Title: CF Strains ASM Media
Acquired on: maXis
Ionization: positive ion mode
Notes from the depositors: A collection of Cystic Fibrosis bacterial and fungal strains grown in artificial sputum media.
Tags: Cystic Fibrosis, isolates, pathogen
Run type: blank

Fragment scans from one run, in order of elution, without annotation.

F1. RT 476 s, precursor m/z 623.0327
184.073 263; 267.154 279; 269.943 263; 331.006 271; 455.987 583; 475.991 401; 477.989 526; 540.006 1000; 558.010 668; 623.033 939

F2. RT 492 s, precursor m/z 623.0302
103.008 223; 204.974 223; 205.083 217; 245.941 195; 291.949 233; 413.972 217; 455.991 248; 540.007 547; 541.008 242; 623.028 1000

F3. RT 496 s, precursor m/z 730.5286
89.058 107; 97.107 114; 184.074 1000; 185.078 279; 205.103 119; 520.249 134; 589.514 187; 591.536 354; 592.537 226; 634.335 111

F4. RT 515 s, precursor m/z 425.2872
84.079 57; 127.110 66; 140.073 84; 163.150 71; 185.010 55; 187.019 57; 326.302 79; 385.163 55; 409.304 61; 425.286 1000

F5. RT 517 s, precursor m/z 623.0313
264.276 270; 393.974 422; 415.971 285; 416.185 270; 477.975 376; 519.995 327; 540.005 570; 541.012 353; 558.021 319; 623.030 1000

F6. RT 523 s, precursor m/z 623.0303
264.270 483; 291.942 294; 331.959 415; 399.291 287; 415.972 328; 475.990 332; 477.993 362; 540.008 649; 558.015 359; 623.037 1000

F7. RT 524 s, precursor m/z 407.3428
133.088 112; 157.016 121; 184.070 385; 185.080 117; 235.148 115; 250.167 110; 264.264 360; 265.268 209; 368.406 129; 407.343 1000

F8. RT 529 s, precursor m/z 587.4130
158.059 100; 161.097 105; 177.125 93; 184.070 83; 185.080 125; 198.863 90; 221.119 107; 391.233 87; 428.386 85; 587.410 1000

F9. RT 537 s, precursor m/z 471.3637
125.096 124; 135.118 107; 142.083 103; 188.073 107; 210.194 140; 296.983 103; 413.202 105; 421.245 99; 428.292 120; 471.369 1000

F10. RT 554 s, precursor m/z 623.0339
264.271 826; 291.938 582; 393.971 603; 413.985 397; 475.994 940; 477.985 435; 540.007 984; 558.012 767; 619.434 429; 623.032 1000

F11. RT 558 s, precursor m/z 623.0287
133.965 218; 252.278 354; 264.266 607; 413.978 256; 477.999 298; 540.003 1000; 558.013 253; 559.008 239; 620.357 249; 623.031 537

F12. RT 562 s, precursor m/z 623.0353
160.195 466; 233.174 354; 264.271 846; 265.268 360; 422.405 391; 477.991 481; 486.786 375; 540.004 1000; 558.019 630; 623.034 994

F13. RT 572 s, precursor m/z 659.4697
81.034 140; 89.059 105; 123.114 120; 177.109 129; 249.115 116; 264.267 105; 269.870 151; 313.207 112; 461.172 112; 659.472 1000

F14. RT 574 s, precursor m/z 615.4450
184.888 82; 215.959 107; 278.086 100; 333.174 100; 358.074 92; 363.167 103; 534.390 82; 600.572 84; 612.419 98; 615.439 1000

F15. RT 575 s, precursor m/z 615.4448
84.043 77; 89.059 82; 139.101 80; 175.099 76; 225.166 95; 281.108 80; 283.258 81; 312.293 89; 613.429 95; 615.445 1000

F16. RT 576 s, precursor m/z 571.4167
221.101 73; 255.236 79; 347.315 77; 377.214 77; 404.203 101; 411.252 91; 459.264 89; 527.369 78; 568.504 75; 571.416 1000

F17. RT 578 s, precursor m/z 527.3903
94.040 154; 156.993 144; 299.197 137; 312.293 127; 329.137 135; 414.337 121; 442.351 223; 524.319 125; 525.558 137; 527.394 1000

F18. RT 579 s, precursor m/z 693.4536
95.082 132; 100.083 140; 109.110 126; 124.066 125; 211.090 165; 409.271 173; 505.348 241; 691.464 134; 691.512 280; 693.454 1000

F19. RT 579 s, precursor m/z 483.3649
88.077 127; 125.989 138; 141.148 127; 177.088 142; 182.085 121; 192.076 147; 269.247 134; 442.811 129; 481.360 121; 483.365 1000

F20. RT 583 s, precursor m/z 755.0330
77.956 115; 184.073 1000; 186.125 176; 189.126 108; 215.145 185; 233.169 108; 244.167 230; 287.178 107; 501.273 129; 752.528 110

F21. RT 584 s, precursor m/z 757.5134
92.037 26; 184.074 1000; 185.077 97; 226.190 27; 273.698 31; 618.557 38; 681.065 30; 754.525 28; 754.569 30; 757.503 39

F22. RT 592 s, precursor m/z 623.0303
264.269 825; 282.277 870; 289.948 535; 312.325 355; 393.968 420; 413.980 500; 540.004 1000; 621.375 380; 621.430 395; 623.029 864

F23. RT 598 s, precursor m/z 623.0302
123.118 240; 262.257 220; 264.268 1000; 265.270 334; 333.882 212; 393.973 354; 413.977 248; 540.006 780; 620.373 423; 623.031 682

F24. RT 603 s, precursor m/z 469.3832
93.073 178; 109.097 117; 121.087 167; 178.132 156; 281.311 130; 325.903 124; 336.787 108; 351.761 111; 413.278 137; 469.385 1000

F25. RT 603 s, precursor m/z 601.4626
121.102 120; 124.091 106; 177.123 141; 268.201 118; 271.257 135; 487.304 114; 534.542 133; 543.446 127; 599.478 114; 601.461 1000

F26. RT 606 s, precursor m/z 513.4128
89.060 113; 149.132 127; 256.267 109; 283.273 181; 284.263 149; 286.812 108; 311.230 111; 346.209 116; 511.400 132; 513.409 1000

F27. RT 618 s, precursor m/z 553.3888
110.109 109; 131.057 122; 184.891 127; 282.282 275; 295.276 194; 296.257 305; 297.269 116; 550.626 1000; 551.631 553; 553.385 688

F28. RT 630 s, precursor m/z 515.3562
50.038 135; 210.202 153; 256.263 187; 280.868 153; 364.798 142; 420.234 135; 457.347 133; 469.326 202; 512.500 229; 515.352 1000

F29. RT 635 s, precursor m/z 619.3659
97.103 229; 413.976 321; 415.971 238; 455.988 218; 477.993 318; 540.011 209; 559.514 212; 616.566 276; 617.449 197; 619.367 1000

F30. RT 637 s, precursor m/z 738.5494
164.006 129; 165.164 74; 184.076 245; 198.857 75; 251.055 90; 335.217 79; 599.497 130; 620.535 81; 735.439 203; 738.546 1000

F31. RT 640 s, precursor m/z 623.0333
87.047 526; 223.059 526; 369.058 653; 456.002 602; 540.007 813; 582.764 576; 582.903 576; 619.359 881; 620.368 1000; 621.406 729

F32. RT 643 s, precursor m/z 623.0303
264.269 452; 335.222 613; 385.202 601; 475.992 530; 540.011 821; 558.016 1000; 619.364 803; 620.374 762; 621.383 589; 623.029 851

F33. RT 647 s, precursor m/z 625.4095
147.015 181; 168.146 172; 309.951 144; 335.217 1000; 336.221 235; 337.229 148; 385.200 212; 612.291 158; 622.033 506; 623.029 294

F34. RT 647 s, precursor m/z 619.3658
137.024 216; 186.964 233; 273.251 216; 317.305 226; 415.964 219; 451.267 209; 477.994 343; 539.998 291; 564.534 243; 619.368 1000

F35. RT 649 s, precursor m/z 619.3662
195.122 311; 264.268 437; 283.168 330; 337.309 330; 477.988 583; 529.251 359; 540.018 680; 594.900 315; 617.416 495; 619.372 1000

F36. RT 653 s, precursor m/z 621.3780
313.184 940; 314.183 425; 477.988 118; 553.393 1000; 554.386 429; 555.390 151; 618.608 143; 619.365 499; 619.440 157; 619.597 119

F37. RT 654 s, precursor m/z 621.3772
313.182 1000; 314.185 360; 315.178 249; 540.011 174; 553.388 720; 554.401 190; 555.390 141; 619.364 560; 619.602 276; 621.381 203

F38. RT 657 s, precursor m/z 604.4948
121.098 758; 195.033 1000; 207.093 677; 242.289 694; 349.227 1000; 400.759 807; 600.602 694; 601.596 710; 602.547 758; 602.640 807

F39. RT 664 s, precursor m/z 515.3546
159.155 132; 227.127 125; 283.263 114; 285.826 145; 295.119 116; 318.792 127; 382.798 114; 386.330 154; 427.259 130; 515.357 1000

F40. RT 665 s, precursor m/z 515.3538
256.259 130; 257.237 127; 318.793 134; 336.794 130; 338.829 140; 369.230 136; 426.808 130; 469.316 140; 473.263 136; 515.349 1000

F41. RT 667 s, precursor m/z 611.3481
206.889 124; 313.181 1000; 314.186 154; 315.187 174; 553.391 298; 554.399 200; 565.376 130; 565.565 126; 608.352 154; 609.338 378

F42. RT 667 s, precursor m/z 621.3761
264.266 504; 313.182 1000; 314.177 632; 553.393 550; 554.397 409; 573.358 414; 618.597 527; 619.366 768; 619.445 518; 619.602 405

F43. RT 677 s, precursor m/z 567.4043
282.281 1000; 283.278 428; 309.324 240; 310.313 659; 313.182 282; 327.196 826; 328.209 179; 328.335 247; 564.537 202; 567.400 275

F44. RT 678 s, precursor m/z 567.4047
124.089 170; 277.212 255; 281.302 212; 282.280 1000; 310.311 925; 312.324 214; 313.183 207; 327.197 503; 327.345 212; 567.402 175

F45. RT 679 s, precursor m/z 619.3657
148.942 175; 252.269 169; 264.267 166; 363.016 185; 401.208 215; 433.388 182; 540.010 286; 559.510 178; 573.368 197; 619.371 1000

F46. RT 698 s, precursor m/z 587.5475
124.084 155; 226.962 131; 257.138 153; 281.140 124; 285.131 184; 345.156 208; 346.271 129; 530.371 215; 585.357 136; 587.543 1000

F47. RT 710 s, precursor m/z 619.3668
264.269 256; 304.970 219; 338.336 230; 438.285 230; 477.985 333; 539.997 300; 573.368 385; 576.510 226; 617.469 222; 619.361 1000

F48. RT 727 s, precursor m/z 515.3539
90.979 750; 135.001 762; 270.995 938; 283.288 800; 284.275 950; 411.269 1000; 427.889 975; 469.309 912; 470.324 750; 471.799 738

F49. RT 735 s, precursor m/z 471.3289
118.074 93; 237.164 114; 245.172 87; 250.923 99; 279.119 81; 283.269 83; 288.167 114; 320.230 112; 414.124 87; 471.330 1000

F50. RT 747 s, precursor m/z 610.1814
221.087 241; 239.095 263; 281.052 197; 285.006 166; 286.010 192; 299.061 300; 355.069 1000; 357.063 277; 415.038 182; 418.997 181

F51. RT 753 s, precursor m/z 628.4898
215.136 74; 217.205 112; 221.105 74; 412.039 77; 560.501 1000; 561.500 333; 562.512 262; 625.306 99; 625.393 82; 626.316 122

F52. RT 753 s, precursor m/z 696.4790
229.148 118; 233.180 101; 264.283 106; 315.297 117; 421.176 126; 538.521 106; 560.503 1000; 561.502 689; 564.564 99; 693.490 138

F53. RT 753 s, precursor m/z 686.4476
203.158 85; 354.017 93; 423.198 88; 436.800 115; 514.250 84; 560.501 1000; 561.509 254; 570.398 90; 683.539 224; 684.942 99

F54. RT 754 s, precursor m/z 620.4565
82.947 213; 369.250 139; 411.973 130; 445.249 152; 455.988 137; 560.499 1000; 561.508 404; 562.513 185; 573.368 171; 617.572 130

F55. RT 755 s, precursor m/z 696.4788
137.060 184; 332.841 249; 339.192 178; 511.401 223; 560.498 1000; 561.512 333; 577.532 178; 678.579 178; 693.443 398; 694.627 214

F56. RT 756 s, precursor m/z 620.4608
178.156 140; 233.113 122; 395.230 138; 540.007 217; 560.503 1000; 561.499 682; 562.512 201; 563.523 143; 615.626 133; 618.596 143

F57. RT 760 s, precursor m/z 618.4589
134.943 290; 220.974 265; 455.983 265; 519.459 286; 560.494 1000; 561.503 323; 615.586 359; 616.354 265; 616.587 326; 616.675 257

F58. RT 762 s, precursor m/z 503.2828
176.076 113; 255.195 137; 321.059 101; 353.231 125; 457.284 181; 458.272 143; 500.490 119; 501.300 117; 501.345 207; 503.285 1000

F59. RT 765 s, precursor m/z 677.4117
200.203 106; 348.321 140; 423.259 117; 496.269 138; 499.327 150; 551.323 288; 631.410 119; 663.480 119; 674.651 142; 677.411 1000

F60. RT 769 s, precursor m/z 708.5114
495.265 256; 496.277 298; 497.280 139; 551.326 937; 552.326 199; 607.387 1000; 608.394 672; 663.452 624; 664.454 441; 665.455 254

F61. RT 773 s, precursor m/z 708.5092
495.264 540; 496.269 233; 551.325 750; 552.333 190; 553.338 128; 607.391 1000; 608.392 391; 663.450 762; 664.454 517; 665.462 199

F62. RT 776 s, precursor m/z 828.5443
74.079 90; 124.087 106; 141.131 130; 165.113 234; 166.098 1000; 167.100 375; 167.138 88; 597.068 96; 687.418 78; 825.552 82

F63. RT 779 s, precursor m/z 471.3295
107.969 131; 283.862 102; 318.791 63; 357.151 75; 427.261 102; 428.186 107; 430.002 88; 452.422 70; 469.312 86; 471.334 1000

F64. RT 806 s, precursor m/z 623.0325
331.956 245; 393.975 276; 413.968 245; 415.977 211; 475.992 324; 477.990 301; 540.003 397; 558.015 589; 558.086 254; 623.031 1000

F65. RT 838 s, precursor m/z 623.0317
289.946 147; 391.972 126; 415.968 175; 455.984 120; 475.991 132; 477.992 407; 495.998 130; 540.004 459; 558.018 201; 623.033 1000
